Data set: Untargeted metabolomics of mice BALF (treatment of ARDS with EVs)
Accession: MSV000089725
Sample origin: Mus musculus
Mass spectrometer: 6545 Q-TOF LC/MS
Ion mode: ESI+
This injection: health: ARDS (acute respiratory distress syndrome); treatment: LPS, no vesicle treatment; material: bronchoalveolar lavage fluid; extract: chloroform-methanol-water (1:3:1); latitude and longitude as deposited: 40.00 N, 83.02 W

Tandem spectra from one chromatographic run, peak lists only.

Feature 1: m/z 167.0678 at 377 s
  120.955 100%
  84.959 43%
  105.009 36%
  108.946 34%
  136.984 30%
  116.930 27%
  74.932 26%
  88.953 24%
  106.974 24%
  104.967 19%
  102.943 19%
  138.962 18%
  135.020 17%
  116.991 17%
  81.960 16%
  98.987 12%
  135.040 12%
  167.068 10%
  120.084 9%
  148.957 6%
  86.937 6%
  137.032 5%

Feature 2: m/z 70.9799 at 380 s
  70.981 100%
  67.493 12%
  68.943 11%

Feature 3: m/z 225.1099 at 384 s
  225.110 100%
  192.936 44%
  56.965 39%
  84.961 32%
  161.918 20%
  190.901 15%
  99.976 13%
  172.927 13%
  160.935 12%
  178.976 10%
  148.905 10%
  195.007 8%
  178.947 8%
  160.971 6%
  73.072 6%
  114.982 6%
  185.073 5%
  149.931 5%
  56.990 3%
  163.160 2%

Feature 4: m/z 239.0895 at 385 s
  84.959 100%
  179.070 80%
  192.963 73%
  185.907 62%
  83.021 61%
  206.871 58%
  144.941 53%
  192.978 51%
  239.086 46%
  182.883 42%
  143.040 39%
  202.970 36%
  197.125 35%
  162.944 27%
  71.051 26%
  206.959 25%
  221.076 22%
  143.105 21%
  160.941 21%
  174.965 21%
  236.800 14%
  134.928 12%
  57.068 11%
  118.985 11%
  194.078 10%
  234.846 10%
  199.140 9%
  147.004 8%
  220.956 8%
  220.937 8%
  188.934 6%
  179.216 5%
  83.064 3%
  83.050 3%

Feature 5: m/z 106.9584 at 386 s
  74.931 100%
  106.959 78%
  77.019 51%
  88.952 30%
  89.018 19%
  75.001 14%
  97.959 12%
  59.005 10%
  93.014 9%
  78.950 5%
  78.985 4%
  89.061 4%

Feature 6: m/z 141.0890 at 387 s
  76.927 100%
  79.013 73%
  122.947 23%
  109.020 18%
  58.952 12%
  122.913 9%
  80.943 6%
  79.040 4%

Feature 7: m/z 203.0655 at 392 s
  152.979 100%
  84.960 58%
  122.967 22%
  166.994 22%
  109.046 16%
  170.987 10%
  170.961 10%
  158.898 10%
  134.943 9%
  73.029 9%
  142.999 8%
  128.989 8%
  170.943 7%
  170.851 7%
  140.936 7%
  115.008 7%
  154.985 7%
  153.976 6%
  141.018 6%
  100.079 5%
  136.966 5%
  139.044 4%
  153.052 4%
  138.966 4%
  154.006 4%

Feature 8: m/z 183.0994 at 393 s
  136.931 100%
  118.921 83%
  84.959 71%
  133.023 37%
  183.098 28%
  154.971 22%
  150.968 22%
  103.014 22%
  132.981 21%
  151.033 16%
  134.945 13%
  120.956 12%
  102.922 11%
  145.017 10%
  121.026 10%
  165.092 10%
  164.992 10%
  147.039 9%
  164.941 9%
  165.023 8%
  166.861 8%
  150.992 8%
  148.892 7%
  173.925 7%
  133.046 6%
  106.954 6%
  132.924 5%
  121.007 5%
  131.914 4%
  123.078 4%

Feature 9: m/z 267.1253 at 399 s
  216.937 100%
  248.913 46%
  203.039 44%
  89.059 38%
  179.102 37%
  73.026 37%
  170.936 35%
  246.949 33%
  167.068 31%
  205.034 30%
  136.932 29%
  220.880 29%
  188.973 28%
  206.957 28%
  209.079 27%
  179.067 27%
  202.856 27%
  98.095 26%
  170.851 25%
  84.958 22%
  174.879 21%
  76.930 19%
  194.051 19%
  198.935 18%
  234.955 17%
  204.949 14%
  248.989 13%
  135.078 12%
  226.901 10%
  123.044 10%
  188.990 8%
  235.177 7%
  223.131 6%
  169.082 6%
  229.142 5%
  260.931 5%

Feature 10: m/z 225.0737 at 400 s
  84.960 100%
  174.932 52%
  160.936 33%
  116.929 33%
  174.994 32%
  192.938 30%
  225.074 30%
  156.954 25%
  198.895 25%
  179.002 23%
  196.996 21%
  174.842 19%
  128.983 18%
  142.919 16%
  161.929 16%
  207.103 16%
  206.879 15%
  136.960 15%
  170.978 15%
  146.961 15%
  136.930 14%
  119.085 14%
  170.930 11%
  174.969 11%
  176.921 10%
  189.195 10%
  218.925 8%
  154.974 8%
  198.920 8%
  215.158 6%
  205.945 6%
  85.001 6%
  205.109 5%
  142.940 4%
  59.053 4%
  190.187 4%

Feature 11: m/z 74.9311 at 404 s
  74.931 100%
  66.478 7%
  65.977 2%

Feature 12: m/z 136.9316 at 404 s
  136.931 100%
  119.008 18%
  101.938 8%
  70.954 8%
  93.069 5%
  60.984 4%
  101.006 3%
  118.920 1%
  106.944 1%

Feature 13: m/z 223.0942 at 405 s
  172.938 100%
  84.960 88%
  100.950 60%
  95.052 44%
  186.974 42%
  223.095 37%
  127.007 35%
  86.965 31%
  190.978 31%
  192.869 30%
  183.907 30%
  160.975 27%
  133.026 26%
  133.003 23%
  146.958 20%
  204.987 20%
  204.901 18%
  213.848 17%
  190.857 12%
  57.943 11%
  173.125 9%
  147.926 8%
  174.061 7%
  86.981 6%
  173.022 5%
  159.133 5%
  219.800 4%
  118.950 4%
  97.870 3%

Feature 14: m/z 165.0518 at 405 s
  103.014 100%
  146.963 65%
  117.030 64%
  132.904 48%
  88.966 27%
  102.972 24%
  88.911 17%
  84.957 17%
  128.940 17%
  122.091 17%
  132.991 16%
  56.942 15%
  136.108 14%
  74.929 10%
  147.042 10%
  107.013 10%
  88.999 9%
  104.991 9%
  116.993 9%
  100.932 9%
  125.995 8%
  93.012 8%
  101.009 6%
  87.019 6%
  120.076 6%
  56.965 6%
  102.939 5%
  103.971 4%
  146.931 4%
  135.035 4%
  146.905 4%
  147.008 3%

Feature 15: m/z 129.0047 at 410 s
  97.004 100%
  84.959 35%
  68.983 32%
  83.009 30%
  56.941 25%
  100.933 24%
  85.025 16%
  109.023 12%
  56.965 12%
  82.960 9%
  85.012 8%
  79.013 8%
  110.992 8%
  100.952 7%
  97.945 6%
  89.017 5%
  67.053 5%
  115.971 4%

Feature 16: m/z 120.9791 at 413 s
  88.953 100%
  84.961 20%
  102.971 14%
  93.011 11%
  104.975 7%
  92.975 7%
  104.938 6%
  92.902 6%
  103.007 4%

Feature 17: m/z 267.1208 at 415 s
  209.081 100%
  267.118 50%
  230.960 41%
  136.931 36%
  206.954 36%
  212.952 32%
  76.930 32%
  220.914 31%
  191.858 30%
  234.907 28%
  230.910 27%
  216.896 23%
  234.948 22%
  216.937 18%
  174.874 16%
  91.025 15%
  188.908 15%
  147.099 14%
  243.941 13%
  186.895 12%
  203.102 10%
  107.018 10%
  231.962 10%
  193.091 9%
  179.109 8%
  201.905 6%
  206.994 5%
  235.907 4%
  213.184 4%
  209.127 3%

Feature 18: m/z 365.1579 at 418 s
  365.156 100%
  277.096 25%
  321.121 21%
  233.068 16%
  333.151 11%
  189.046 11%
  347.169 8%
  259.093 8%
  80.945 7%
  169.046 5%
  301.129 5%
  245.091 5%
  306.357 4%
  319.776 4%
  330.093 3%
  286.986 3%
  172.916 3%
  346.912 3%
  215.060 3%
  229.062 3%
  278.824 3%
  142.058 3%
  348.158 3%
  267.088 3%
  67.052 2%
  251.086 2%
  301.336 2%
  301.777 2%
  321.223 2%
  100.988 2%
  234.069 2%
  203.062 2%
  189.099 2%
  321.239 2%
  347.870 1%
  328.885 1%

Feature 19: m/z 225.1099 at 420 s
  225.109 100%
  170.930 81%
  101.011 60%
  178.956 51%
  84.962 50%
  111.006 38%
  180.038 36%
  148.955 35%
  192.935 34%
  161.027 33%
  161.046 31%
  132.883 29%
  206.910 23%
  135.905 19%
  197.063 17%
  207.098 15%
  221.820 14%
  180.101 13%
  174.929 11%
  160.940 11%
  137.093 11%
  161.060 10%
  85.104 8%
  170.963 8%
  101.033 8%
  180.924 6%
  148.981 5%
  111.062 4%
  178.914 4%
  111.032 3%
  84.988 3%

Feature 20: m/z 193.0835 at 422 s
  84.961 100%
  193.087 92%
  61.008 35%
  86.954 25%
  160.990 24%
  142.985 22%
  123.909 20%
  131.010 18%
  174.995 15%
  161.021 15%
  174.893 15%
  166.922 13%
  74.930 11%
  71.048 11%
  103.010 11%
  150.867 8%
  146.938 6%
  164.085 6%
  112.968 5%
  155.163 5%
  131.930 5%
  128.953 3%

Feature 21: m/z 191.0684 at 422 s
  100.993 100%
  84.958 88%
  172.935 77%
  156.915 72%
  158.979 64%
  98.974 60%
  130.927 52%
  154.999 52%
  83.016 21%
  131.860 17%
  112.990 17%
  159.024 16%
  128.941 14%
  94.035 10%
  101.027 8%
  191.066 8%
  85.911 4%

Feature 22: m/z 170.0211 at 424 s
  120.007 100%
  58.962 74%
  125.057 33%
  153.106 28%
  134.941 28%
  117.923 28%
  71.942 24%
  128.071 22%
  122.967 18%
  130.946 18%
  134.022 16%
  136.930 11%
  88.951 7%
  58.993 4%

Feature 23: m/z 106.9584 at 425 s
  74.932 100%
  75.002 95%
  59.008 88%
  88.953 42%
  89.018 41%
  77.012 20%
  84.960 13%
  70.978 9%

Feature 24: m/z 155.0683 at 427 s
  95.009 100%
  136.933 44%
  90.903 35%
  76.998 32%
  84.959 23%
  118.918 17%
  75.002 16%
  87.940 16%
  122.950 15%
  123.002 12%
  95.047 8%
  122.926 7%
  106.958 6%
  64.999 4%
  118.939 4%
  59.930 4%
  98.986 3%

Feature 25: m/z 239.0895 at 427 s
  239.089 100%
  206.887 21%
  221.077 8%
  229.911 8%
  175.005 8%
  220.960 8%
  206.952 7%
  229.875 5%
  207.001 5%
  179.017 4%
  221.935 4%
  174.956 3%
  207.951 3%
  207.065 3%
  192.964 3%
  193.079 1%
  189.018 1%
  194.982 1%

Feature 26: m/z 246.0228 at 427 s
  140.917 100%
  84.960 45%
  124.087 44%
  140.016 25%
  158.058 19%
  220.899 14%

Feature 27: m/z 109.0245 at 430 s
  109.024 100%
  76.927 64%
  79.014 45%
  90.977 16%
  95.007 10%
  77.042 9%
  99.975 9%
  75.005 7%
  83.087 5%
  76.994 5%
  76.972 4%
  59.007 4%
  84.959 2%

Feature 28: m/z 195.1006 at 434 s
  84.960 100%
  130.948 14%
  148.957 12%
  135.904 11%
  60.985 10%
  138.064 10%
  142.945 9%
  118.946 8%
  147.020 8%
  116.947 7%
  150.964 7%
  150.870 6%
  93.001 6%
  83.061 6%
  132.904 5%
  116.989 5%
  102.979 5%
  80.946 5%
  58.066 5%
  74.933 4%
  134.965 4%
  86.963 4%
  151.003 4%
  176.898 4%
  158.981 3%

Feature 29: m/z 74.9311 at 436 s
  74.931 100%
  75.043 15%
  75.052 11%
  75.001 9%
  74.973 7%
  75.190 1%

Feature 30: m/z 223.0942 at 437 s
  223.092 100%
  205.085 46%
  74.934 25%
  84.958 25%
  146.905 24%
  195.155 23%
  134.902 16%
  145.039 16%
  204.984 15%
  207.032 13%
  186.970 13%
  190.876 10%
  159.954 8%
  140.982 7%
  204.884 7%
  205.114 6%
  136.936 5%
  142.977 5%
  154.974 5%
  172.949 4%
  190.891 4%
  192.917 3%
  187.882 2%
  205.910 2%
  191.150 2%
  135.013 2%
  146.956 2%

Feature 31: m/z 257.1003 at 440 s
  257.101 100%
  84.961 28%
  178.924 24%
  129.050 19%
  188.942 18%
  129.038 17%
  225.072 14%
  82.944 13%
  198.962 13%
  176.893 11%
  238.907 11%
  225.103 11%
  220.986 10%
  236.930 9%
  113.060 8%
  211.068 7%
  180.893 7%
  224.946 5%
  84.980 4%
  240.127 4%
  158.892 3%
  178.969 2%
  180.930 1%
  188.994 1%

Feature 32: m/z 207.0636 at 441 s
  84.960 100%
  156.953 56%
  158.985 44%
  156.979 37%
  57.070 35%
  87.046 32%
  207.064 32%
  102.966 32%
  86.955 29%
  132.884 28%
  130.037 24%
  78.923 22%
  178.929 17%
  162.954 13%
  100.995 12%
  73.027 12%
  179.893 8%
  126.969 7%
  138.938 5%
  133.019 5%

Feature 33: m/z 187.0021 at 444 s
  136.930 100%
  124.965 50%
  154.977 47%
  138.981 33%
  118.948 33%
  99.043 31%
  154.940 22%
  130.946 18%
  130.923 18%
  144.051 17%
  85.065 16%
  81.069 16%
  157.167 15%
  106.957 14%
  166.992 14%
  136.980 12%
  84.960 11%
  129.005 10%
  74.932 8%
  169.173 6%
  123.121 5%
  168.991 5%
  156.992 5%
  126.858 5%
  155.004 4%
  111.069 3%

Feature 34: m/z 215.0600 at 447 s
  84.960 100%
  140.916 72%
  136.931 60%
  113.096 36%
  111.010 26%
  197.048 17%
  96.995 16%
  173.920 15%
  182.962 14%
  144.976 14%
  121.921 11%
  161.910 11%
  196.984 10%
  95.085 9%
  140.954 9%
  118.920 9%
  186.923 8%
  170.931 7%
  150.952 7%
  164.955 6%
  178.979 6%
  138.967 6%
  202.797 6%
  178.932 5%
  126.007 5%
  169.053 5%
  160.940 4%
  187.023 4%
  140.969 4%
  134.911 4%

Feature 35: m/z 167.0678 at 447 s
  88.953 100%
  120.955 55%
  84.960 40%
  106.972 28%
  74.931 24%
  148.999 17%
  121.002 17%
  73.046 16%
  109.937 14%
  104.948 13%
  90.904 12%
  86.936 12%
  102.932 12%
  105.033 12%
  105.009 11%
  102.944 11%
  111.947 11%
  148.948 11%
  58.942 9%
  76.930 7%
  161.914 7%
  91.049 7%
  118.973 7%
  58.960 6%
  160.938 5%
  102.967 5%
  116.928 5%
  138.963 5%
  57.935 5%
  158.927 4%

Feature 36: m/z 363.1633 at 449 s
  363.163 100%
  331.137 74%
  312.907 16%
  324.872 10%
  58.960 8%
  236.967 8%
  288.795 8%
  176.104 7%
  285.127 7%
  332.141 7%
  138.098 6%
  326.885 6%
  214.856 6%
  196.950 6%
  280.886 6%
  305.058 5%
  245.016 5%
  305.881 5%
  228.079 5%
  288.853 5%
  318.255 4%
  90.986 4%
  345.127 4%
  186.055 4%
  264.938 4%
  159.174 4%
  316.994 3%
  245.117 3%
  194.858 3%
  234.916 3%
  266.909 3%

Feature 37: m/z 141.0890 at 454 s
  141.089 100%
  108.954 13%
  132.017 12%
  109.024 5%
  123.006 4%
  127.039 3%
  96.962 2%

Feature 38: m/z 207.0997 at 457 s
  84.960 100%
  58.066 36%
  172.922 31%
  159.937 21%
  207.097 20%
  161.026 20%
  159.002 18%
  124.968 16%
  171.010 13%
  124.944 13%
  55.053 12%
  128.983 12%
  115.006 12%
  162.125 10%
  156.955 9%
  161.044 9%
  188.946 9%
  154.957 7%
  161.077 7%
  198.871 6%
  168.928 5%
  159.879 4%

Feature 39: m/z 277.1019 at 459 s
  231.092 100%
  173.050 100%
  56.964 60%
  277.101 52%
  226.907 46%
  229.077 31%
  223.968 26%
  115.008 24%
  124.988 23%
  184.957 21%
  240.101 20%
  112.989 19%
  211.887 18%
  212.889 18%
  162.938 16%
  129.018 16%
  145.016 16%
  226.949 15%
  149.968 15%
  196.951 13%
  208.929 12%
  194.854 11%
  96.996 11%
  184.828 10%
  140.987 8%
  196.900 8%
  155.017 7%
  169.054 7%
  198.974 6%
  244.921 6%
  212.829 6%
  240.876 6%
  212.084 6%
  216.893 5%
  245.831 5%
  258.881 5%

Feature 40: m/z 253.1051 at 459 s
  188.912 100%
  253.109 75%
  206.979 53%
  202.952 34%
  128.982 33%
  195.061 33%
  216.938 32%
  190.940 30%
  170.935 30%
  84.959 28%
  234.952 23%
  74.929 21%
  142.911 21%
  234.905 20%
  207.099 19%
  98.975 19%
  202.994 17%
  216.864 17%
  192.937 17%
  244.883 16%
  188.939 16%
  188.969 16%
  217.934 16%
  220.957 13%
  174.955 13%
  208.922 12%
  209.060 11%
  143.988 8%
  235.043 7%
  138.905 7%
  220.858 7%
  225.928 7%
  191.100 7%
  188.838 5%
  167.868 4%
  244.901 3%
